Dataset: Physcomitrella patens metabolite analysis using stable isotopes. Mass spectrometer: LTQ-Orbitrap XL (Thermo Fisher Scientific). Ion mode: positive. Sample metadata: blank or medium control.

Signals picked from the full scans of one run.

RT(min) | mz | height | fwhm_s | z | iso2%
0.31 | 202.971 | 4.9e3 | 26 | - | -
0.35 | 186.981 | 5.5e3 | 9 | - | -
0.39 | 267.236 | 3.9e3 | 30 | - | -
0.43 | 141.961 | 5.0e3 | 16 | - | -
0.43 | 578.632 | 5.0e3 | 23 | - | -
0.47 | 305.894 | 1.0e4 | 26 | - | -
0.47 | 186.981 | 5.8e3 | 16 | - | -
0.47 | 178.991 | 4.5e3 | 49 | - | -
0.47 | 578.428 | 4.2e3 | 23 | - | -
0.55 | 578.477 | 5.6e3 | 14 | - | -
0.55 | 578.511 | 4.8e3 | 37 | - | -
0.58 | 158.958 | 1.2e4 | 21 | - | -
0.58 | 312.015 | 5.6e3 | 9 | - | -
0.58 | 199.983 | 4.0e3 | 28 | - | -
0.66 | 139.988 | 4.4e3 | 33 | - | -
0.66 | 201.005 | 4.2e3 | 24 | - | -
0.66 | 326.937 | 4.2e3 | 28 | - | -
0.66 | 112.018 | 4.1e3 | 28 | - | -
0.70 | 155.994 | 4.7e3 | 24 | - | -
0.70 | 398.195 | 4.4e3 | 12 | - | -
0.74 | 205.987 | 1.1e4 | 21 | - | -
0.74 | 206.995 | 1.0e4 | 21 | - | -
0.74 | 228.986 | 9.8e3 | 19 | - | -
0.74 | 232.976 | 6.4e3 | 42 | - | -
0.74 | 140.951 | 4.0e3 | 45 | - | -
0.78 | 337.884 | 3.9e3 | 38 | - | -
0.82 | 335.012 | 4.6e3 | 75 | - | -
0.86 | 228.986 | 8.0e3 | 14 | - | -
0.90 | 392.866 | 4.7e3 | 73 | - | -
0.90 | 578.596 | 4.2e3 | 35 | - | -
0.90 | 189.962 | 3.9e3 | 130 | - | -
0.90 | 338.884 | 3.8e3 | 94 | - | -
0.94 | 131.162 | 5.0e3 | 179 | - | -
0.94 | 334.332 | 3.8e3 | 45 | - | -
0.98 | 305.895 | 9.0e3 | 73 | - | -
0.98 | 657.226 | 4.2e3 | 33 | - | -
0.98 | 260.053 | 3.9e3 | 24 | - | -
1.09 | 186.981 | 5.2e3 | 64 | - | -
1.09 | 464.130 | 3.9e3 | 180 | - | -
1.13 | 195.085 | 1.0e4 | 31 | - | -
1.13 | 195.083 | 5.9e3 | 76 | - | -
1.13 | 278.045 | 4.1e3 | 63 | - | -
1.13 | 157.999 | 3.9e3 | 31 | - | -
1.13 | 184.933 | 3.8e3 | 47 | - | -
1.17 | 312.015 | 9.4e3 | 47 | - | -
1.17 | 110.522 | 6.0e3 | 74 | - | -
1.17 | 578.473 | 4.9e3 | 26 | - | -
1.17 | 578.458 | 4.4e3 | 21 | - | -
1.21 | 228.986 | 9.5e3 | 28 | - | -
1.21 | 862.269 | 4.6e3 | 55 | - | -
1.21 | 282.228 | 4.3e3 | 130 | - | -
1.25 | 199.984 | 6.4e3 | 38 | - | -
1.25 | 320.031 | 4.8e3 | 71 | - | -
1.25 | 143.107 | 4.5e3 | 17 | - | -
1.25 | 296.207 | 3.8e3 | 38 | - | -
1.25 | 279.180 | 3.8e3 | 35 | - | -
1.37 | 141.956 | 5.5e3 | 55 | - | -
1.41 | 158.958 | 1.3e4 | 12 | - | -
1.41 | 158.964 | 1.2e4 | 14 | - | -
1.41 | 186.953 | 9.3e3 | 24 | - | -
1.41 | 186.959 | 8.3e3 | 153 | - | -
1.41 | 195.091 | 8.0e3 | 14 | - | -
1.49 | 186.950 | 5.9e3 | 47 | - | -
1.49 | 252.189 | 4.7e3 | 21 | - | -
1.49 | 326.254 | 4.6e3 | 200 | - | -
1.49 | 225.060 | 4.1e3 | 9 | - | -
1.53 | 217.957 | 1.3e4 | 26 | - | -
1.53 | 578.776 | 5.7e3 | 26 | - | -
1.53 | 272.222 | 4.4e3 | 62 | - | -
1.53 | 364.342 | 4.3e3 | 186 | - | -
1.53 | 267.981 | 4.0e3 | 159 | - | -
1.60 | 312.016 | 6.8e3 | 36 | - | -
1.64 | 578.671 | 4.7e3 | 26 | - | -
1.64 | 578.737 | 3.9e3 | 14 | - | -
1.68 | 578.686 | 5.0e3 | 17 | - | -
1.68 | 578.713 | 4.9e3 | 19 | - | -
1.72 | 578.723 | 4.8e3 | 17 | - | -
1.76 | 376.379 | 4.4e3 | 256 | - | -
1.80 | 578.622 | 4.3e3 | 26 | - | -
1.92 | 175.090 | 3.8e3 | 29 | - | -
2.04 | 228.986 | 9.1e3 | 45 | - | -
2.08 | 348.949 | 4.4e3 | 186 | - | -
2.08 | 252.189 | 3.9e3 | 31 | - | -
2.12 | 334.332 | 3.9e3 | 244 | - | -
2.16 | 177.034 | 3.8e3 | 31 | - | -
2.20 | 232.975 | 6.8e3 | 48 | - | -
2.20 | 195.083 | 6.4e3 | 43 | - | -
2.20 | 186.952 | 5.5e3 | 53 | - | -
2.20 | 186.962 | 4.6e3 | 53 | - | -
2.24 | 200.979 | 4.8e3 | 156 | - | -
2.28 | 194.042 | 8.9e3 | 323 | - | -
2.36 | 228.986 | 7.8e3 | 15 | - | -
2.36 | 578.491 | 5.2e3 | 17 | - | -
2.36 | 578.536 | 4.4e3 | 27 | - | -
2.48 | 228.986 | 7.0e3 | 67 | - | -
2.53 | 107.070 | 1.9e4 | 10 | - | -
2.53 | 232.976 | 1.1e4 | 15 | - | -
2.53 | 232.985 | 1.1e4 | 20 | - | -
2.53 | 195.084 | 9.2e3 | 51 | - | -
2.53 | 195.092 | 8.8e3 | 70 | - | -
